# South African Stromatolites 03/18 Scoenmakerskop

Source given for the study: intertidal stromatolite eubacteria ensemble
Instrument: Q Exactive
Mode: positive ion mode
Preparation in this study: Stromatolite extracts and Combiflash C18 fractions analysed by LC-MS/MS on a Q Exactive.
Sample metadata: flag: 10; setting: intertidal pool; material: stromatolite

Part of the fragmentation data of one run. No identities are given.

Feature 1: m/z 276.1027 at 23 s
> 30 %: 200.0853, 244.0754, 276.1023. 10–30 %: 141.0118. ≤ 10 %: 84.9601, 125.0171, 166.9907, 168.0018, 173.0205, 174.9686, 177.0076, 185.0023, 185.0624, 202.1008, 234.9600.

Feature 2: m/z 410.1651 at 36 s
> 30 %: 410.1649. 10–30 %: 188.0543, 278.1227. ≤ 10 %: 77.9709, 102.9298, 127.8967, 134.8394, 202.0693, 213.9715, 260.1116, 263.0990, 278.1700, 386.3757.

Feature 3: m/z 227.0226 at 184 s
> 30 %: 90.9768, 227.0224. ≤ 10 %: 84.9599, 144.9915, 158.9643, 162.0064, 163.0028, 167.1192, 169.2049.

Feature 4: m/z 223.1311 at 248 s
> 30 %: 223.1308. 10–30 %: 176.9804, 199.9969. ≤ 10 %: 79.0798, 81.1089, 107.0686, 124.0789, 135.1178, 163.1115, 193.1202, 194.9921, 205.1219.

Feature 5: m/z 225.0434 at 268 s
> 30 %: 225.0432. ≤ 10 %: 81.0701, 101.9501, 107.0854, 207.0319, 209.0113.

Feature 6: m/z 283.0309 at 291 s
> 30 %: 268.9785. 10–30 %: 266.9991. ≤ 10 %: 250.9393.

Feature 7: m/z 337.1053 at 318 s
> 30 %: 337.1053. 10–30 %: 286.0104. ≤ 10 %: 117.9089, 223.0015, 302.0432.

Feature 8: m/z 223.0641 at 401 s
> 30 %: 223.0640. 10–30 %: 199.9972, 207.0312. ≤ 10 %: 90.9773, 91.0573, 131.9672, 176.9812, 188.8365, 206.8718, 209.0118.

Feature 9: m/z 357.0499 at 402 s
> 30 %: 90.9768, 91.0575, 220.9350. 10–30 %: 288.9225, 324.9859, 342.9976. ≤ 10 %: 92.8720, 93.0371, 134.9991, 158.9636, 160.1264.

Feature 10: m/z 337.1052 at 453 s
> 30 %: 296.0688, 296.2564, 337.1048. ≤ 10 %: 104.0880, 194.9720, 206.8200, 279.7814, 328.7282.

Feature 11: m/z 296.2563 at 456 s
> 30 %: 296.2564. 10–30 %: 149.0233, 150.0269. ≤ 10 %: 78.8720, 92.8848, 176.0785, 232.9285, 242.1565, 250.9396, 278.1471.

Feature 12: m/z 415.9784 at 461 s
> 30 %: 415.9780. 10–30 %: 233.0837, 260.0714, 261.0786, 288.0651. ≤ 10 %: 168.0439, 204.0801, 205.0892, 243.0681, 246.9252, 289.0735, 387.9783, 397.9663.

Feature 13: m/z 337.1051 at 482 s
> 30 %: 337.1052. 10–30 %: 319.1631. ≤ 10 %: 75.0074, 108.9729, 290.1255, 309.1802.

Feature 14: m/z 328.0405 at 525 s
> 30 %: 328.0405. 10–30 %: 138.0633, 278.1834. ≤ 10 %: 91.9037, 120.0444, 124.9907, 137.0601.

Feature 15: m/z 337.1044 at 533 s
> 30 %: 337.1045. ≤ 10 %: 80.9482, 106.8904, 128.9493, 222.1133.

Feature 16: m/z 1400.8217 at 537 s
> 30 %: 213.1236, 298.1765, 487.2552, 572.3082, 671.3771, 756.4296. 10–30 %: 185.1287, 275.1395, 388.1872, 397.2453, 869.5139, 954.5714. ≤ 10 %: 86.0605, 482.2987.

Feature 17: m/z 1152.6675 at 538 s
> 30 %: 185.1280, 213.1234, 298.1768, 487.2556, 572.3091, 671.3755, 756.4309. 10–30 %: 91.9032, 275.1388, 388.1873, 397.2458. ≤ 10 %: 86.0605, 235.9011, 314.1906, 682.1539, 869.5113.

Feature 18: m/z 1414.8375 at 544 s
> 30 %: 213.1240, 298.1765, 388.1876, 487.2564, 572.3083, 671.3762, 756.4302. 10–30 %: 185.1283, 275.1402, 397.2435, 869.5078, 968.5859. ≤ 10 %: 86.0602, 91.9062, 184.1031, 397.7345, 983.5695.

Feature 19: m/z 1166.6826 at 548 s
> 30 %: 185.1284, 213.1236, 275.1392, 298.1766, 388.1868, 572.3087, 671.3766, 756.4238. 10–30 %: 397.2441, 487.2548. ≤ 10 %: 77.0622, 86.0605, 91.9012, 91.9070, 324.6600, 483.9097, 572.2244, 586.3069, 770.4368, 869.5138, 885.4066, 968.5847.

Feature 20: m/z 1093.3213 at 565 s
> 30 %: 519.1702, 546.1573, 547.1641. 10–30 %: 491.1754. ≤ 10 %: 397.1337, 398.1421, 490.1668, 517.1547, 518.1612.

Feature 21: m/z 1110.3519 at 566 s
> 30 %: 519.1690, 520.1741, 547.1644, 548.1678. 10–30 %: 491.1750, 492.1786. ≤ 10 %: 180.8120, 225.2642, 398.1379, 426.3036.

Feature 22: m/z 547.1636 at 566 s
> 30 %: 491.1752, 519.1699, 547.1631. 10–30 %: 398.1418. ≤ 10 %: 396.1263, 397.1339, 401.1255, 412.1188, 425.1272, 426.1324, 474.1735, 489.1590, 490.1658, 501.1588, 502.1645, 518.1585.

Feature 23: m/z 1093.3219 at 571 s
> 30 %: 519.1704, 547.1636. 10–30 %: 491.1777, 546.1584. ≤ 10 %: 91.9037, 93.0309, 397.1338, 398.1431, 490.1685, 518.1611, 609.8868.

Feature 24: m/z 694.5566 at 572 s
> 30 %: 236.1495, 472.3633, 694.5598. 10–30 %: 144.1019, 440.3375, 454.3533, 458.3473, 607.4733. ≤ 10 %: 84.0803, 86.0966, 91.9050, 109.1017, 115.0864, 129.1020, 162.1117, 184.0732, 371.0269, 472.2983, 500.2733, 544.8314, 553.5312, 591.4741, 592.4036.

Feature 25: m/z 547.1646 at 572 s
> 30 %: 491.1752, 519.1700, 547.1636. 10–30 %: 397.1337, 398.1419. ≤ 10 %: 396.1259, 412.1202, 425.1286, 426.1338, 473.1666, 474.1720, 483.3811, 489.1598, 490.1666, 501.1584, 502.1637, 518.1582.

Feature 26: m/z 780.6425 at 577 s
> 30 %: 184.0734, 252.1440, 498.3785, 516.3895, 780.6362. 10–30 %: 118.0862, 762.6268. ≤ 10 %: 81.0698, 83.0858, 86.0964, 91.9017, 91.9071, 98.9621, 100.0756, 160.0973, 204.8352, 216.1242, 236.1504, 454.3872, 516.4657, 693.5045.

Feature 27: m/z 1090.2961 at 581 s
> 30 %: 545.1492, 546.1564. 10–30 %: 489.1613, 517.1528, 518.1599. ≤ 10 %: 91.9065, 120.0707, 144.8440, 169.1015, 490.1644, 816.8566, 1085.9658.

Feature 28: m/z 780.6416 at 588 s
> 30 %: 252.1443, 498.3786, 516.3891, 780.6373. 10–30 %: 118.0863, 184.0734. ≤ 10 %: 81.0701, 86.0967, 91.9062, 95.0856, 100.0759, 109.1014, 121.1016, 125.0000, 144.1017, 160.0976, 216.1239, 236.1498, 436.3805, 454.3893, 500.3917, 693.5063, 762.6244.

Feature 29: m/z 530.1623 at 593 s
> 30 %: 530.1623. 10–30 %: 501.1599, 502.1676. ≤ 10 %: 81.0702, 85.9601, 91.9048, 92.0617, 95.0857, 104.1066, 169.1949, 182.8542, 252.1441, 380.1336, 381.1385, 384.1263, 397.1318, 400.1210, 409.1346, 425.1294, 453.1228, 472.1526, 473.1629, 474.1728, 483.7041, 485.1636, 513.1588.

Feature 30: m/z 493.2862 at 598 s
> 30 %: 97.0285, 493.2866. 10–30 %: 194.9998, 237.0105. ≤ 10 %: 104.9682, 122.9785, 138.9738, 164.9893, 218.9999.

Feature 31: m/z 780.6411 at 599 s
> 30 %: 252.1442, 516.3893, 780.6367. 10–30 %: 118.0863, 184.0734, 498.3792. ≤ 10 %: 81.0703, 83.0858, 84.0812, 86.0968, 95.0856, 97.1014, 100.0758, 109.1012, 124.9997, 160.0971, 178.1075, 216.1238, 236.1494, 436.3792, 454.3893, 500.3948, 693.5049, 762.6265.

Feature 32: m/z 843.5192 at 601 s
> 30 %: 184.0734, 617.5115. 10–30 %: 843.5188. ≤ 10 %: 86.0966, 185.0768, 230.9934, 313.2742, 353.2657, 379.2815, 579.2832, 605.2968, 756.5471.

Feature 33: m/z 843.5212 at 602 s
> 30 %: 184.0734, 617.5116. 10–30 %: 843.5164. ≤ 10 %: 86.0965, 185.0770, 249.0029, 313.2761, 353.2663, 379.2829, 579.2795, 605.2958, 756.5460, 825.5811.

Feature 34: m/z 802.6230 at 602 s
> 30 %: 140.0682, 184.0734, 681.5424, 802.6159. 10–30 %: 417.2984, 715.5502. ≤ 10 %: 86.0965, 122.0579, 124.9997, 339.2910, 362.9542, 377.3064, 399.2864, 596.2296, 602.3528, 685.5405, 699.5488, 740.6135, 784.5440.

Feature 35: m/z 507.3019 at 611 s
> 30 %: 97.0285, 507.3023. 10–30 %: 194.9997, 237.0104. ≤ 10 %: 104.9682, 122.9786, 138.9734, 164.9892, 218.9998.

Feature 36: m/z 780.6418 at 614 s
> 30 %: 252.1442, 516.3893, 780.6384. 10–30 %: 118.0862, 184.0733, 498.3788, 693.5063. ≤ 10 %: 81.0700, 86.0967, 95.0854, 100.0759, 109.1009, 146.9819, 160.0961, 178.1070, 216.1234, 236.1496, 237.1525, 436.3786, 454.3890, 706.5432, 762.6349.

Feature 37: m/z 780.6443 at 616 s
> 30 %: 252.1442, 498.3789, 516.3894, 780.6381. 10–30 %: 118.0862, 184.0734, 693.5063. ≤ 10 %: 81.0699, 83.0855, 86.0963, 95.0853, 100.0758, 109.1007, 121.1010, 146.9817, 160.0968, 216.1236, 236.1490, 237.1527, 436.3788, 454.3887, 706.5427, 762.6266.

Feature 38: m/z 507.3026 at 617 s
> 30 %: 97.0285, 507.3026. 10–30 %: 194.9997, 237.0103. ≤ 10 %: 104.9680, 111.0441, 122.9786, 138.9736, 164.9891, 219.0002.

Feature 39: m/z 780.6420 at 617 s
> 30 %: 252.1443, 516.3893, 780.6375. 10–30 %: 118.0863, 498.3792. ≤ 10 %: 81.0698, 83.0855, 86.0964, 95.0856, 100.0759, 109.1010, 120.0808, 160.0969, 174.1275, 178.1073, 184.0735, 216.1234, 236.1491, 237.1529, 436.3789, 454.3889, 693.5069, 762.6274.

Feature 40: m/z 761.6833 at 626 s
> 30 %: 406.3316, 761.6819. 10–30 %: 116.0691, 674.5412. ≤ 10 %: 79.0532, 81.0688, 83.0845, 88.0744, 93.0687, 95.0842, 97.0998, 107.0840, 109.0997, 121.0996, 123.1165, 135.1167, 236.1487, 291.2679, 360.3263, 362.3424, 420.3511, 465.4052, 673.5388, 687.5740.
